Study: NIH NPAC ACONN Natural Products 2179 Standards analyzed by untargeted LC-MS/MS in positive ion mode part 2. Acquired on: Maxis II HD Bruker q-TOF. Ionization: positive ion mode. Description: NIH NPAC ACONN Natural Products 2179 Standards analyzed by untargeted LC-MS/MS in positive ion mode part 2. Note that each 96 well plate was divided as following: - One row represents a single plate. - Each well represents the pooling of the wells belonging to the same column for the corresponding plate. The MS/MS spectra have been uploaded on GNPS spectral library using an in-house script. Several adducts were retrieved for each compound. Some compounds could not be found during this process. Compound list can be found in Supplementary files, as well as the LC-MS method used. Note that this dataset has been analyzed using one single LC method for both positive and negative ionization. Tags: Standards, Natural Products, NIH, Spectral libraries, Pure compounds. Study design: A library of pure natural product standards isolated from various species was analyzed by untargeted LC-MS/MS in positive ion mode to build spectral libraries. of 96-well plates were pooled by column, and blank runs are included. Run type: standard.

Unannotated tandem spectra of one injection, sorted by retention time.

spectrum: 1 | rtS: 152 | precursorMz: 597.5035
ProductMz;INTENSITY
119.041;71
131.051;50
136.975;108
148.994;56
151.040;49
154.985;143
163.076;68
184.075;56
219.056;54
296.975;49
395.472;86
472.492;53
481.703;67
498.495;66
507.499;235
508.009;52
519.492;358
519.987;57
528.498;1000
529.006;97
537.503;79
565.964;148
END

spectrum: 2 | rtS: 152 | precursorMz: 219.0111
ProductMz;INTENSITY
90.001;32
91.054;32
97.008;59
99.003;41
116.063;42
118.988;46
122.036;32
131.051;60
134.953;63
140.998;77
141.077;33
143.985;444
145.978;41
153.933;34
157.008;57
157.064;34
158.939;59
159.008;1000
160.951;35
168.952;121
201.092;50
219.009;45
END

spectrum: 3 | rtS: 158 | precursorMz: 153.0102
ProductMz;INTENSITY
78.998;591
79.018;131
88.995;70
90.985;78
97.008;1000
101.017;280
104.956;64
104.994;136
106.979;53
107.948;96
108.989;370
109.013;83
110.015;51
118.009;179
123.009;172
124.003;107
132.017;155
140.978;392
141.016;206
141.987;471
142.017;73
142.996;130
END

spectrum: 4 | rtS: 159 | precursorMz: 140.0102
ProductMz;INTENSITY
77.015;99
78.998;145
79.021;107
80.993;132
97.008;1000
99.001;775
104.014;130
104.958;67
109.976;49
110.008;218
112.004;96
113.022;159
115.019;144
116.997;55
120.991;53
124.967;124
125.971;75
END

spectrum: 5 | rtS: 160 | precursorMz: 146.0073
ProductMz;INTENSITY
70.960;235
72.937;115
77.000;193
77.985;392
79.023;117
86.001;567
86.994;398
87.996;147
88.964;145
90.943;228
95.011;1000
96.001;520
96.903;92
97.932;90
99.006;127
104.015;195
108.957;94
116.011;233
116.909;166
118.909;178
134.922;537
136.918;268
END

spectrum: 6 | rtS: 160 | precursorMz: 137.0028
ProductMz;INTENSITY
77.988;239
78.017;33
86.003;183
86.993;952
87.052;32
87.930;71
87.995;87
91.039;27
95.009;1000
95.998;651
97.000;128
99.007;40
103.989;44
104.016;461
105.005;59
107.000;52
107.091;38
108.011;45
113.019;30
116.007;186
116.998;32
125.011;104
END

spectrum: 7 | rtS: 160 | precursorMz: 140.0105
ProductMz;INTENSITY
78.998;140
80.991;524
81.021;340
97.007;1000
97.994;138
99.004;807
101.996;412
106.953;238
122.995;147
124.011;75
124.968;493
END

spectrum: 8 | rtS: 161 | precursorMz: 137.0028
ProductMz;INTENSITY
77.001;66
77.988;368
78.084;33
86.003;381
86.968;53
86.993;882
87.997;101
95.009;1000
95.949;53
95.979;29
95.999;830
99.010;39
102.954;108
104.015;470
107.004;30
107.987;31
108.012;47
116.007;101
118.950;56
120.959;29
124.979;31
125.010;43
END

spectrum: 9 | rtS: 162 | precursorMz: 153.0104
ProductMz;INTENSITY
74.929;635
76.915;250
78.006;219
79.021;652
88.989;496
97.008;629
101.014;1000
101.086;281
104.995;355
106.975;312
108.993;658
109.008;532
110.021;320
114.007;364
118.024;410
122.971;417
123.008;512
133.017;304
134.943;379
140.945;522
140.980;984
141.015;850
END

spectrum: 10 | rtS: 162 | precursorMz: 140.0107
ProductMz;INTENSITY
78.996;347
80.027;139
80.991;104
88.000;176
90.989;517
95.009;145
97.007;861
97.997;327
99.005;1000
106.956;115
110.999;157
122.968;266
124.964;297
124.999;203
END

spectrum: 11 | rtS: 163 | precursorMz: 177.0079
ProductMz;INTENSITY
76.997;62
77.985;37
86.004;353
86.995;154
87.992;52
91.053;66
95.009;1000
96.007;355
97.008;125
104.015;550
105.011;155
106.011;32
107.001;36
108.995;101
116.006;183
117.004;211
117.998;80
125.010;99
126.008;55
127.009;35
146.008;64
147.008;75
END

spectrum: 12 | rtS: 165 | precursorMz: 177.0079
ProductMz;INTENSITY
76.997;32
77.991;63
79.018;25
86.003;262
86.998;142
87.997;25
91.055;30
95.009;1000
96.005;184
97.004;40
104.015;490
105.011;83
108.997;74
109.989;24
116.006;227
117.004;158
118.003;76
118.950;26
125.012;114
126.009;76
146.007;58
147.005;95
END

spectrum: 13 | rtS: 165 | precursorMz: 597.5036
ProductMz;INTENSITY
136.974;214
154.988;347
156.978;70
170.951;61
172.998;133
359.154;59
395.482;75
401.147;98
442.495;83
442.994;96
472.484;82
498.491;107
519.490;412
520.001;130
528.501;1000
528.997;459
529.999;59
537.509;95
545.488;57
548.990;65
565.962;158
566.964;102
END

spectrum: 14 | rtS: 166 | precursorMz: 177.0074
ProductMz;INTENSITY
77.989;45
78.988;26
86.003;200
86.996;73
87.997;68
91.053;46
94.975;28
95.009;1000
96.007;317
97.003;109
104.014;526
105.010;94
106.011;36
107.000;70
108.993;28
116.006;220
117.003;152
117.999;76
125.011;107
126.009;97
146.008;56
147.007;60
END

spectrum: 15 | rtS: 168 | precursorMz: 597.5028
ProductMz;INTENSITY
79.024;49
83.049;42
136.974;102
154.983;114
161.029;42
170.955;48
214.987;44
451.495;207
455.123;39
498.499;78
507.499;48
519.496;290
519.978;42
520.209;42
527.742;38
528.497;1000
529.009;97
529.489;97
537.516;152
537.989;44
545.497;46
545.950;50
END

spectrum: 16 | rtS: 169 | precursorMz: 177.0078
ProductMz;INTENSITY
77.001;42
77.989;68
86.004;244
86.998;161
87.998;60
95.009;1000
96.006;272
97.004;101
99.001;21
104.014;425
105.013;132
107.998;20
108.995;60
116.006;227
117.004;119
118.000;68
125.012;96
126.011;97
127.008;34
146.003;20
147.006;83
END

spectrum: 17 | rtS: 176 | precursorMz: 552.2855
ProductMz;INTENSITY
143.049;48
187.112;51
187.148;157
203.144;200
204.147;118
213.127;48
231.139;158
277.130;51
279.127;56
286.132;60
289.143;152
295.135;51
297.139;103
304.145;96
315.149;101
323.117;94
341.128;109
410.205;204
410.706;69
419.212;1000
419.714;441
420.216;107
END

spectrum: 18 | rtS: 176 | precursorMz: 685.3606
ProductMz;INTENSITY
145.102;41
161.061;34
187.113;31
187.149;114
203.143;61
213.128;35
231.140;70
279.127;35
286.135;44
295.139;51
297.138;65
304.143;71
315.150;56
323.119;59
341.130;74
359.139;33
410.205;77
419.212;1000
419.712;443
420.214;105
420.715;34
552.288;33
END

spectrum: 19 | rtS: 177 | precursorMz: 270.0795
ProductMz;INTENSITY
79.019;438
80.018;190
86.003;306
95.010;534
105.071;200
116.007;415
125.012;228
128.066;197
134.979;1000
143.051;331
143.086;365
145.102;178
152.992;951
157.068;328
159.037;180
171.000;545
187.152;281
192.065;273
212.997;195
213.135;265
222.067;197
265.069;176
END

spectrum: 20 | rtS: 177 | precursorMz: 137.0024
ProductMz;INTENSITY
77.000;70
77.973;39
77.989;273
86.003;247
86.993;579
87.056;31
87.928;60
87.999;122
93.081;29
95.010;1000
95.130;38
95.998;945
97.006;55
99.004;73
104.014;453
105.003;28
107.993;45
115.962;27
116.004;192
118.002;32
120.965;83
135.013;37
END

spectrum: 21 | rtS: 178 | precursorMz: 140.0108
ProductMz;INTENSITY
77.988;377
78.997;190
81.018;298
88.010;146
90.988;253
97.006;838
99.002;1000
106.965;181
108.972;378
119.016;280
122.948;162
123.981;223
124.965;694
124.999;298
END

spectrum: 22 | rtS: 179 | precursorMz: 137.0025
ProductMz;INTENSITY
72.992;47
76.956;41
76.998;145
77.987;269
78.006;38
86.005;407
86.993;1000
87.931;70
87.997;66
95.009;946
95.998;686
97.002;85
98.985;46
100.985;84
101.012;58
102.006;50
104.015;472
108.014;68
116.007;238
118.950;62
125.011;241
127.011;45
END

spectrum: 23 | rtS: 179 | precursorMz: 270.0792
ProductMz;INTENSITY
79.021;406
95.008;1000
116.007;361
117.070;182
121.030;216
125.011;218
131.085;174
134.980;883
143.049;155
149.129;151
152.989;807
161.060;192
171.002;482
173.034;206
175.116;154
185.135;153
187.152;230
192.062;234
207.068;175
213.129;152
241.071;209
243.009;156
END

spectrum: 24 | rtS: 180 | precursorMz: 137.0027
ProductMz;INTENSITY
76.993;36
77.987;265
79.020;20
80.013;40
86.004;226
86.993;691
87.046;22
87.997;21
95.009;1000
95.971;29
95.999;605
97.005;50
100.991;31
104.014;514
108.011;58
116.006;64
116.996;34
118.992;24
120.960;26
125.011;21
END

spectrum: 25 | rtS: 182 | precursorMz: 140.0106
ProductMz;INTENSITY
78.996;388
97.007;559
99.003;1000
101.996;177
109.980;80
110.011;195
117.007;139
119.013;174
124.963;354
124.989;60
125.939;102
END

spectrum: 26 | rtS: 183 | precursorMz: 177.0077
ProductMz;INTENSITY
76.997;38
77.990;118
86.003;329
86.995;131
87.997;60
95.009;1000
96.004;358
97.004;102
104.015;505
105.013;118
106.012;30
107.993;37
108.996;40
110.986;26
116.006;260
117.002;104
118.001;48
118.950;33
125.011;83
126.009;123
146.010;91
147.006;92
END

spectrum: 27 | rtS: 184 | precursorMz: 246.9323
ProductMz;INTENSITY
90.903;218
99.003;167
108.913;133
125.000;549
125.973;70
126.930;87
140.972;40
140.997;304
143.013;625
143.985;392
153.894;375
155.892;38
159.008;1000
168.919;360
168.991;336
171.905;732
171.977;48
186.929;904
187.001;604
187.929;54
189.914;305
204.940;176
END

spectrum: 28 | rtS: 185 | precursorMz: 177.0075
ProductMz;INTENSITY
76.999;33
77.991;36
86.003;251
86.999;97
87.997;65
91.055;33
95.009;1000
96.006;355
97.003;103
104.015;427
105.013;149
108.001;38
108.996;95
116.006;236
117.003;89
118.000;188
118.997;28
125.010;78
126.008;42
138.997;34
146.007;62
147.005;109
END

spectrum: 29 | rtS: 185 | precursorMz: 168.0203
ProductMz;INTENSITY
78.012;101
79.003;151
84.959;66
90.934;67
91.984;112
92.994;79
100.003;1000
101.008;410
101.998;623
102.968;118
108.017;826
109.007;710
110.010;506
111.004;126
120.982;132
133.990;69
135.982;91
137.009;83
138.019;637
138.991;270
153.960;72
155.020;99
END

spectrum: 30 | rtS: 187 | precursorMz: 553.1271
ProductMz;INTENSITY
134.979;168
152.990;153
171.001;238
293.107;104
299.117;237
309.105;60
311.116;280
327.114;111
329.131;465
337.097;66
353.114;440
354.110;68
355.109;90
359.119;82
371.121;408
372.122;77
389.134;147
397.100;205
415.113;1000
416.114;134
433.122;267
475.116;263
END

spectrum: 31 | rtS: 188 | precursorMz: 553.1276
ProductMz;INTENSITY
134.979;177
152.987;198
171.006;120
275.095;185
281.111;171
293.100;165
311.114;310
327.115;116
329.126;574
341.100;90
353.111;211
355.107;371
371.084;106
371.123;390
372.107;104
387.117;92
389.133;135
397.101;250
415.113;1000
416.113;202
433.119;235
475.114;144
END

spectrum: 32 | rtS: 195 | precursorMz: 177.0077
ProductMz;INTENSITY
76.998;66
78.992;40
86.004;320
86.998;160
87.990;37
91.054;30
95.009;1000
96.006;264
97.003;67
104.014;451
105.013;116
106.010;56
108.994;96
116.006;241
117.004;173
118.000;138
125.011;168
126.008;70
146.008;47
147.007;83
148.003;26
END

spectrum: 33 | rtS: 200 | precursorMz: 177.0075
ProductMz;INTENSITY
76.998;76
77.988;48
86.004;353
86.995;186
87.995;59
91.054;35
95.010;1000
96.007;325
97.003;82
104.014;354
105.014;118
107.001;31
108.997;43
109.990;50
116.006;192
117.004;74
117.999;87
125.012;98
126.010;83
146.008;47
147.006;71
END

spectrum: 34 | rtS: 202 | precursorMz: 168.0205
ProductMz;INTENSITY
80.012;76
87.014;137
90.998;68
92.994;301
100.002;1000
100.994;205
101.008;216
102.000;538
102.971;167
103.938;61
108.018;826
109.009;352
110.009;234
111.005;312
112.005;173
117.008;67
120.981;97
129.014;78
133.991;133
138.019;418
138.990;167
153.013;58
END

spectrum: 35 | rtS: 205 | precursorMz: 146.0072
ProductMz;INTENSITY
70.956;710
72.929;227
72.937;217
75.918;227
78.019;306
78.996;543
86.003;438
86.995;947
88.967;215
89.916;245
90.949;568
95.009;710
96.000;725
99.003;247
103.993;223
104.014;729
104.951;226
107.000;217
110.017;219
121.943;298
124.992;278
134.920;1000
END

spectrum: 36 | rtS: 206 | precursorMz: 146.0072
ProductMz;INTENSITY
72.936;134
73.945;85
76.996;153
86.004;393
86.993;380
87.928;78
89.881;71
90.949;430
95.009;1000
96.001;447
102.957;92
104.013;754
107.956;137
108.959;95
115.971;125
116.006;182
116.909;140
118.904;50
124.935;47
136.913;68
139.942;61
139.985;63
END

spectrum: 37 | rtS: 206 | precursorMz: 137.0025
ProductMz;INTENSITY
70.975;34
74.012;53
77.988;454
80.011;109
86.003;203
86.973;63
86.992;467
94.964;41
95.010;1000
95.976;61
95.999;971
98.989;30
99.007;84
102.956;77
103.036;36
104.015;201
107.992;50
109.989;65
116.009;185
116.997;40
119.936;39
125.012;55
END

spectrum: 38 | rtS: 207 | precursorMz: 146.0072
ProductMz;INTENSITY
70.958;202
71.960;121
76.995;106
86.005;214
86.968;144
86.994;931
90.947;94
95.010;1000
95.999;585
97.009;130
100.945;211
104.012;509
105.014;107
108.013;163
108.961;238
109.958;88
116.908;141
116.980;133
118.967;124
125.012;226
130.085;76
132.085;75
END

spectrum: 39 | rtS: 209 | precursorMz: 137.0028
ProductMz;INTENSITY
72.937;46
74.975;36
76.996;27
77.985;195
82.003;35
86.001;217
86.078;29
86.993;1000
87.925;29
87.998;90
95.009;572
96.000;557
97.005;50
97.066;26
99.002;53
104.014;438
105.004;31
107.002;73
116.005;140
118.003;41
118.980;30
120.965;37
END

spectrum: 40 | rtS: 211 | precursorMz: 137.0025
ProductMz;INTENSITY
76.995;45
77.990;79
78.012;34
78.992;91
79.057;44
86.004;458
86.045;49
86.993;588
87.930;77
92.117;35
95.010;1000
95.998;490
97.003;122
99.006;121
104.016;612
107.000;125
107.990;34
116.005;161
116.996;36
118.993;61
125.011;148
129.008;46
END

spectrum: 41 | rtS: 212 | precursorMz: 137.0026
ProductMz;INTENSITY
72.935;32
76.997;64
77.987;294
79.020;132
86.005;246
86.992;983
87.052;77
87.930;36
88.117;44
95.009;1000
95.999;627
97.004;156
98.999;86
102.951;245
104.013;787
105.003;68
108.996;84
116.008;87
117.005;41
124.000;28
125.011;208
127.006;74
END

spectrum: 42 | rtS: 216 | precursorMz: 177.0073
ProductMz;INTENSITY
76.999;53
86.004;449
86.999;87
87.988;29
88.000;40
91.055;70
95.010;1000
96.007;258
97.006;56
104.015;194
106.011;32
107.999;36
108.995;85
116.006;206
117.003;145
118.000;47
125.011;154
126.009;50
127.005;28
137.001;42
146.009;57
147.007;34
END

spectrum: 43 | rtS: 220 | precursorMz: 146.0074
ProductMz;INTENSITY
72.937;114
77.987;103
79.017;126
85.999;72
86.993;398
88.955;72
90.947;60
91.949;55
95.010;1000
95.999;73
103.992;98
104.014;398
107.002;80
115.972;47
116.997;86
118.000;70
125.012;117
126.969;44
133.998;78
134.916;82
135.923;59
136.929;89
END

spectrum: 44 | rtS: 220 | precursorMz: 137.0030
ProductMz;INTENSITY
69.988;59
77.987;202
78.971;22
78.989;38
83.018;26
85.984;38
86.002;193
86.993;721
87.019;40
89.113;27
95.010;1000
95.123;44
95.998;489
96.071;21
97.006;39
99.006;56
104.015;643
107.001;67
109.987;34
116.005;138
118.951;116
125.015;87
END

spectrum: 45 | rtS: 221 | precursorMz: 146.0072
ProductMz;INTENSITY
77.988;213
86.003;240
86.991;462
87.907;83
89.941;107
95.008;1000
96.001;478
97.004;102
98.960;75
100.943;86
104.017;83
108.999;130
116.006;367
116.909;70
117.006;92
118.948;132
124.936;60
133.952;72
134.924;62
134.981;131
136.916;147
END

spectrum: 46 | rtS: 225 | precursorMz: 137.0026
ProductMz;INTENSITY
74.931;29
74.976;30
76.998;147
77.987;344
78.993;39
80.010;46
86.003;181
86.993;799
87.060;48
87.929;94
87.997;243
95.009;1000
95.133;52
95.999;748
96.988;55
98.107;29
99.006;56
102.949;28
103.949;30
104.014;395
120.009;49
125.013;50
END

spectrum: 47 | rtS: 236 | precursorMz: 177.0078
ProductMz;INTENSITY
76.998;146
86.003;181
86.997;145
87.996;124
91.055;36
94.989;49
95.009;1000
96.006;362
97.003;108
99.991;53
104.014;643
105.014;67
107.996;71
108.996;53
116.006;295
117.005;78
117.998;78
118.999;32
125.010;60
126.009;82
146.009;45
147.006;104
END

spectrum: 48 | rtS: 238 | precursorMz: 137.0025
ProductMz;INTENSITY
70.979;57
71.007;72
74.976;63
76.999;258
77.988;388
86.002;145
86.993;874
88.011;72
92.948;58
94.988;65
95.009;804
95.999;1000
97.003;198
98.994;81
102.952;140
103.999;87
104.015;272
105.008;103
108.995;112
116.005;184
117.017;96
125.014;68
END

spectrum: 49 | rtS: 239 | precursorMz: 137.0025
ProductMz;INTENSITY
76.999;89
77.989;455
86.003;536
86.973;70
86.991;295
87.896;46
87.931;193
88.004;116
95.010;1000
95.897;52
95.998;955
96.061;70
97.000;56
102.948;146
104.014;647
107.000;92
108.010;80
116.006;218
118.947;45
118.981;71
124.992;46
125.011;65
END

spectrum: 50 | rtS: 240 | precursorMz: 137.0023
ProductMz;INTENSITY
69.987;88
77.000;114
77.987;310
86.004;346
86.993;1000
87.994;97
95.010;808
95.999;838
98.041;35
104.016;430
106.977;93
108.009;110
116.000;164
END

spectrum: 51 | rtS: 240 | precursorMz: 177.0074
ProductMz;INTENSITY
77.000;81
77.987;45
86.003;257
86.974;30
87.001;158
87.997;134
90.001;44
91.055;70
95.010;1000
95.096;34
96.006;212
97.002;85
98.013;35
102.952;31
104.015;308
108.993;57
116.007;340
117.005;112
125.015;56
126.011;84
146.009;67
147.006;119
END

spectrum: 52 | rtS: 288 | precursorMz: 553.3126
ProductMz;INTENSITY
147.116;45
175.018;77
223.065;23
225.029;27
251.047;1000
252.054;66
253.059;25
299.063;80
307.111;539
308.113;64
355.075;44
363.121;26
363.172;873
364.179;194
365.225;23
419.161;22
419.235;687
420.243;137
475.189;23
475.298;264
476.295;30
553.321;35
END

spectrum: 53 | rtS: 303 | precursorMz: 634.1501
ProductMz;INTENSITY
95.074;19
101.059;33
182.880;19
203.088;23
219.128;21
226.097;19
284.270;19
300.059;22
303.058;34
304.822;21
317.211;32
343.025;27
355.259;21
359.018;28
360.724;20
409.106;19
411.036;20
477.938;26
487.022;29
587.493;26
606.085;18
634.154;1000
END

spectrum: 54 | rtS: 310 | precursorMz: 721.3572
ProductMz;INTENSITY
97.069;12
139.005;16
159.104;13
166.984;12
170.982;12
177.101;25
184.894;16
224.067;12
332.071;11
344.809;12
382.320;14
408.377;10
409.078;20
443.216;11
476.132;13
579.288;13
587.273;23
661.938;11
689.387;12
703.337;16
707.484;12
721.362;1000
END

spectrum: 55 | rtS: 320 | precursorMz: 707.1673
ProductMz;INTENSITY
91.063;8
169.054;6
224.067;10
225.046;17
226.048;10
227.045;8
286.012;9
287.005;5
299.069;10
301.065;12
303.055;8
357.070;13
359.059;8
361.033;6
363.023;9
373.098;9
463.773;5
707.173;1000
END

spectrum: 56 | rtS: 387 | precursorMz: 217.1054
ProductMz;INTENSITY
80.948;79
81.069;81
94.897;52
109.102;67
130.920;117
143.932;105
176.973;70
182.924;47
190.137;128
217.105;1000
END

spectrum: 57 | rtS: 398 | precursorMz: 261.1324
ProductMz;INTENSITY
93.069;40
105.069;36
116.969;37
124.931;35
124.966;37
126.972;28
131.930;35
133.977;32
148.091;35
151.974;30
152.986;84
161.101;39
162.099;26
170.997;74
184.045;43
184.935;23
189.093;59
193.132;44
194.013;90
230.047;29
238.879;37
261.131;1000
END

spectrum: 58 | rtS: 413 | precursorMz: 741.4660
ProductMz;INTENSITY
107.968;33
251.043;91
307.108;63
327.080;179
363.172;33
383.137;327
384.148;148
439.206;667
440.210;152
495.268;1000
496.274;275
497.267;49
551.332;647
552.336;170
607.330;45
607.396;751
608.398;233
609.401;50
663.457;970
664.469;315
665.466;52
685.437;57
END

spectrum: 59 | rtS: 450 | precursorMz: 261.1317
ProductMz;INTENSITY
93.076;30
105.068;31
115.970;25
119.085;27
122.060;32
133.972;28
139.931;60
146.074;38
147.082;67
149.062;34
152.968;28
152.986;45
154.948;26
166.102;41
173.098;44
189.097;40
194.011;76
204.005;40
217.156;27
219.126;28
256.887;27
261.133;1000
END

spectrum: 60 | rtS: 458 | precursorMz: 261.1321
ProductMz;INTENSITY
79.001;41
91.054;72
96.079;37
102.927;31
105.064;37
107.049;69
115.053;39
115.883;54
133.053;24
135.002;24
136.078;28
143.092;46
145.064;35
162.054;20
162.976;24
166.074;42
184.095;25
203.027;26
228.064;27
228.889;22
245.150;28
261.131;1000
END

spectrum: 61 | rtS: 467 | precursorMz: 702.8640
ProductMz;INTENSITY
90.977;444
158.965;472
226.952;1000
227.959;44
294.941;78
362.929;389
363.929;22
430.915;288
498.903;59
566.893;22
END

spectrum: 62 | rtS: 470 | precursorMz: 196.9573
ProductMz;INTENSITY
70.955;128
79.020;265
86.944;196
90.947;131
91.903;117
95.947;101
100.946;121
102.937;162
102.950;193
108.964;103
110.962;109
113.955;156
118.945;189
121.916;193
131.952;101
134.925;136
134.957;1000
152.968;399
155.980;103
160.165;140
164.972;116
174.955;138
END

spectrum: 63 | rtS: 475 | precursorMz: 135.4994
ProductMz;INTENSITY
70.958;138
71.929;180
72.938;348
74.953;69
77.988;273
79.018;242
81.997;81
86.005;363
86.089;77
86.993;871
88.913;101
88.971;89
90.933;70
90.950;527
95.010;1000
95.998;727
100.944;164
104.015;656
108.011;125
108.957;204
116.909;111
131.975;70
END
